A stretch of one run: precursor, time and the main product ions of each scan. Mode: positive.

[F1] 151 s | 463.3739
463.377|100%, 445.365|7%, 427.354|9%, 403.265|7%, 403.212|73%, 305.246|4%, 165.091|2%, 81.081|1%

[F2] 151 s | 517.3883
517.382|100%, 499.376|1%, 459.290|9%, 372.231|2%, 321.236|3%, 301.223|6%, 239.162|4%, 237.145|20%, 235.077|18%, 234.979|3%, 232.985|7%, 219.133|1%, 195.035|24%, 177.028|5%, 116.971|3%

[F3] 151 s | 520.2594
520.260|29%, 503.232|91%, 497.238|4%, 479.229|7%, 479.203|36%, 479.169|3%, 459.215|14%, 433.169|9%, 433.150|28%, 377.091|100%, 321.029|38%, 184.074|3%, 147.022|16%

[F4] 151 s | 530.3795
530.384|100%, 489.309|8%, 489.197|12%, 489.181|3%, 471.336|5%, 471.307|36%, 321.204|4%, 161.023|1%, 104.109|12%

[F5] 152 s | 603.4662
603.466|75%, 601.554|3%, 339.221|7%, 321.209|100%, 219.174|21%

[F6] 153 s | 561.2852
561.283|100%, 520.268|19%, 503.243|6%, 501.267|12%, 501.251|13%, 479.198|18%, 459.219|6%, 336.190|4%, 195.038|8%, 59.065|12%

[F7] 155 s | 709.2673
709.263|100%, 659.322|2%, 659.298|7%, 659.266|8%, 637.291|2%, 515.236|12%, 445.023|6%, 427.013|91%, 324.910|15%, 232.980|8%, 146.871|3%

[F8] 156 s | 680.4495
680.455|100%, 659.319|2%, 659.281|7%, 640.216|1%, 639.317|23%, 639.276|1%, 638.311|10%, 637.314|2%, 637.300|2%, 620.281|1%, 583.279|1%, 583.241|6%, 582.251|6%, 581.421|2%, 527.197|2%, 525.197|1%, 393.098|1%, 391.163|1%, 337.037|1%, 184.073|30%, 124.999|2%, 86.098|1%

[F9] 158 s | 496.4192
496.422|69%, 479.406|16%, 479.382|33%, 478.328|19%, 258.113|8%, 184.072|100%, 104.110|29%, 59.061|4%

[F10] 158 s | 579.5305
579.539|100%, 561.488|78%, 543.482|7%, 543.459|13%, 525.466|6%, 419.340|4%, 407.398|9%, 401.340|7%, 393.382|7%, 363.275|7%, 279.233|3%, 263.230|6%, 185.118|5%, 135.117|2%, 121.103|4%, 71.088|2%, 57.074|5%

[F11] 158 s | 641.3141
641.315|100%, 585.257|32%, 584.274|2%, 584.255|11%, 583.266|2%, 581.245|51%, 579.385|2%, 529.213|3%, 529.187|5%, 528.194|7%, 525.183|25%, 472.125|2%, 469.129|3%, 435.134|4%, 396.100|2%, 393.110|2%, 393.089|1%, 337.025|3%, 271.113|2%, 148.123|1%

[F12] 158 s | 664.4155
664.419|100%, 184.093|1%, 184.072|31%, 166.059|1%, 124.999|2%

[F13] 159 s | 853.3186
853.317|100%, 659.289|48%, 217.018|26%

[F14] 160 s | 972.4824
972.487|20%, 654.333|26%, 637.307|100%, 581.244|15%

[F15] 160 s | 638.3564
636.292|2%, 582.247|100%, 581.244|18%, 526.185|30%, 525.181|11%, 470.121|5%, 469.118|3%, 394.090|6%, 393.087|8%, 338.028|5%, 337.024|9%

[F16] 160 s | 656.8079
656.809|19%, 654.330|14%, 640.315|4%, 639.311|100%, 638.318|6%, 637.309|71%, 583.248|36%, 582.246|38%, 581.279|5%, 581.242|34%, 527.188|10%, 526.185|23%, 525.178|17%, 471.127|3%, 470.116|7%, 469.118|6%, 394.090|7%, 393.087|12%, 338.024|6%, 337.025|17%, 260.991|3%

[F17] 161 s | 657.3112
655.330|2%, 654.332|2%, 640.315|100%, 639.313|7%, 638.310|19%, 637.304|19%, 584.251|31%, 583.249|13%, 582.246|8%, 581.242|9%, 528.188|6%, 527.186|4%

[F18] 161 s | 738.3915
738.391|100%, 721.306|1%, 720.393|1%, 720.289|3%, 679.451|1%, 659.290|1%, 637.303|53%, 581.244|21%, 525.206|1%, 525.179|2%, 102.128|2%, 102.093|8%

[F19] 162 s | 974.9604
974.961|91%, 966.437|2%, 659.287|77%, 656.783|4%, 654.331|21%, 639.308|4%, 638.314|5%, 637.306|100%, 582.240|2%, 581.242|19%

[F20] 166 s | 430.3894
430.390|100%, 413.345|3%, 395.353|2%, 387.332|11%, 372.060|7%, 372.047|2%, 370.235|5%, 370.122|3%, 367.354|6%, 349.344|6%, 348.227|4%, 314.221|2%, 311.331|5%, 311.296|76%, 310.215|28%, 309.209|11%, 296.197|7%, 236.139|8%, 217.008|2%, 211.085|2%, 196.039|2%, 195.051|2%, 195.035|6%, 167.140|2%, 165.093|2%

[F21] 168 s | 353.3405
353.342|44%, 295.217|3%, 293.006|60%, 270.152|3%, 250.997|18%, 250.990|3%, 233.988|3%, 232.983|100%, 198.125|4%, 148.889|22%, 146.873|21%, 127.086|16%, 125.131|4%, 116.966|2%, 109.102|9%, 97.104|3%, 85.043|3%, 84.082|3%, 69.073|6%, 67.058|2%

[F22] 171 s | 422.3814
422.387|32%, 405.360|50%, 404.385|3%, 387.343|3%, 321.224|7%, 321.208|5%, 319.315|3%, 319.284|100%, 301.280|2%, 213.227|3%, 195.032|7%, 151.098|16%, 149.023|3%, 133.089|4%, 89.062|10%, 71.088|4%, 57.073|4%

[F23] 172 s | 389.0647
389.065|5%, 371.056|17%, 195.037|100%, 152.989|2%, 134.977|5%, 116.969|35%

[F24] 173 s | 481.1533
481.152|100%, 425.100|13%, 274.988|4%, 229.030|49%, 211.026|25%, 211.018|65%, 181.008|26%, 159.029|8%, 159.020|3%, 112.999|9%

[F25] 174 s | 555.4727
555.470|100%, 537.431|29%, 495.335|16%, 372.103|7%, 356.066|10%, 59.064|38%

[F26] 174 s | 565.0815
565.082|10%, 371.054|100%, 353.042|3%, 329.007|15%, 310.998|5%, 268.948|4%, 195.036|26%, 116.968|3%

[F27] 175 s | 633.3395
633.334|100%, 631.294|5%, 616.200|74%, 571.177|75%, 560.167|15%, 498.170|14%, 498.145|14%, 299.145|11%, 299.130|7%, 59.063|34%

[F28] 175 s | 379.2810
379.279|100%, 319.070|1%, 261.148|4%, 257.004|4%, 249.077|1%, 214.954|17%, 212.035|3%, 198.957|3%, 195.035|11%, 149.024|51%, 116.968|3%, 107.093|2%, 101.061|2%, 71.087|1%, 57.078|2%

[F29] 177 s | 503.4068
503.404|100%, 485.402|14%, 467.399|40%, 223.209|5%, 195.036|52%

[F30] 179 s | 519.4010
519.405|100%, 501.397|4%, 303.233|5%, 295.224|3%, 281.052|15%, 281.039|2%, 265.018|3%, 239.159|20%, 223.070|1%, 217.196|1%

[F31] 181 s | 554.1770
554.171|22%, 537.151|6%, 519.133|3%, 371.102|100%, 355.069|67%, 297.081|4%, 285.002|2%, 281.050|20%, 266.999|23%, 223.063|25%, 207.032|12%

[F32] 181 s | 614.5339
614.531|20%, 597.503|50%, 579.493|42%, 561.492|30%, 419.352|3%, 317.269|82%, 299.255|46%, 281.246|100%, 263.236|28%, 245.226|31%, 221.225|6%, 179.177|9%, 179.141|7%, 165.124|9%, 155.106|5%, 152.083|7%, 137.135|3%, 111.117|3%, 97.105|4%, 83.087|4%

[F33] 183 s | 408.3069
408.312|100%, 391.213|4%, 367.287|6%, 266.175|10%, 250.179|31%, 221.190|5%, 221.175|30%, 220.166|5%, 214.156|6%, 195.046|10%, 178.119|9%, 164.107|7%, 150.086|7%, 108.043|2%, 81.018|13%

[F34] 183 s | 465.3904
465.391|100%, 429.358|7%, 411.367|3%, 195.033|13%, 184.073|10%, 125.003|3%, 116.964|1%

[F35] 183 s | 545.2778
545.277|39%, 435.169|100%, 379.102|11%, 229.003|49%, 183.041|17%, 165.031|6%, 144.948|4%

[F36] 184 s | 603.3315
603.331|100%, 545.283|14%, 543.369|5%, 543.180|2%, 541.238|7%, 451.196|2%, 435.170|22%, 409.305|2%, 323.277|2%, 229.011|3%, 222.175|4%, 195.033|8%, 59.068|1%, 59.060|1%

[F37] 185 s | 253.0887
253.090|9%, 195.036|100%, 134.980|6%, 116.969|75%, 114.954|4%, 88.939|4%, 59.064|43%

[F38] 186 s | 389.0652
389.065|3%, 371.053|17%, 195.036|100%, 152.987|2%, 134.978|4%, 116.968|32%

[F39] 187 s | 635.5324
635.532|43%, 383.307|15%, 373.245|4%, 373.227|11%, 355.217|100%, 353.188|7%, 337.203|29%, 59.070|5%, 59.063|6%

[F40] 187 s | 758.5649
355.213|16%, 184.083|22%, 184.073|100%

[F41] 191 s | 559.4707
559.476|100%, 541.468|9%, 541.452|3%, 536.266|4%, 523.456|4%, 519.303|1%, 518.258|51%, 517.280|1%, 517.259|5%, 499.286|3%, 375.296|1%, 365.272|2%, 323.233|3%, 275.056|1%, 241.198|2%, 233.989|2%, 232.983|5%, 215.002|5%, 177.169|1%, 148.890|2%, 133.104|1%, 95.086|4%

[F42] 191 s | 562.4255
562.425|100%, 521.259|2%, 502.282|13%, 368.286|12%, 306.228|2%, 218.021|30%, 217.017|90%, 184.081|2%, 104.109|5%

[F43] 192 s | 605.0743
587.059|5%, 587.040|13%, 411.090|4%, 411.048|71%, 217.018|100%

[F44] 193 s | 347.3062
347.305|53%, 329.311|21%, 329.293|100%, 255.262|29%, 254.259|30%, 253.256|5%, 195.037|2%, 137.127|7%, 109.102|8%, 98.121|3%, 97.102|3%, 96.090|5%, 95.088|5%, 82.078|6%, 71.088|9%, 70.079|3%, 69.073|5%, 57.075|15%

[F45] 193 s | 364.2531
347.305|14%, 341.236|6%, 329.296|20%, 327.287|2%, 323.225|100%, 255.261|6%, 254.257|4%, 253.250|2%

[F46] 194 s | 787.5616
787.561|100%, 727.584|5%, 727.542|36%, 727.269|3%, 705.473|3%, 653.508|8%, 651.443|2%, 635.503|6%, 635.479|2%, 443.267|72%, 441.865|2%, 401.257|2%, 383.247|9%, 365.250|1%, 309.210|13%

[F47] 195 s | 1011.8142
1011.812|100%, 1008.609|2%, 951.775|2%, 929.714|2%, 727.543|10%, 667.519|80%, 635.501|4%, 401.264|3%, 383.247|2%, 309.211|5%

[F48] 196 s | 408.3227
362.318|5%, 362.305|27%, 334.305|5%, 307.247|48%, 294.160|14%, 266.174|29%, 250.177|100%, 249.171|7%, 236.162|4%, 222.180|9%, 221.176|93%, 220.174|4%, 214.156|4%, 206.151|16%, 195.041|4%, 192.140|4%, 179.124|4%, 178.129|6%, 178.117|5%, 164.102|11%, 150.086|3%, 136.066|3%, 94.026|10%, 81.021|18%

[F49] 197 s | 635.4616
635.463|100%, 575.225|7%, 517.250|13%, 383.305|4%, 355.241|8%, 355.209|17%, 329.258|3%, 329.233|4%, 59.065|1%

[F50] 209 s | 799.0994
799.104|25%, 781.156|3%, 781.117|5%, 781.077|20%, 605.077|21%, 605.057|11%, 587.051|39%, 411.043|100%, 393.038|5%, 217.018|44%

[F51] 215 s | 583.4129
583.413|21%, 565.422|3%, 565.403|9%, 565.086|27%, 563.274|8%, 389.064|50%, 371.055|96%, 329.014|2%, 329.002|7%, 252.960|3%, 197.138|3%, 195.036|100%, 147.084|2%, 134.978|2%, 116.970|9%

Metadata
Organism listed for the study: Homo sapiens/Rattus norvegicus
Method: QTOF positive mode
Study: Metabolomics Workbench ST000661 - GNPS - CHOICE clinical weight loss study
Repository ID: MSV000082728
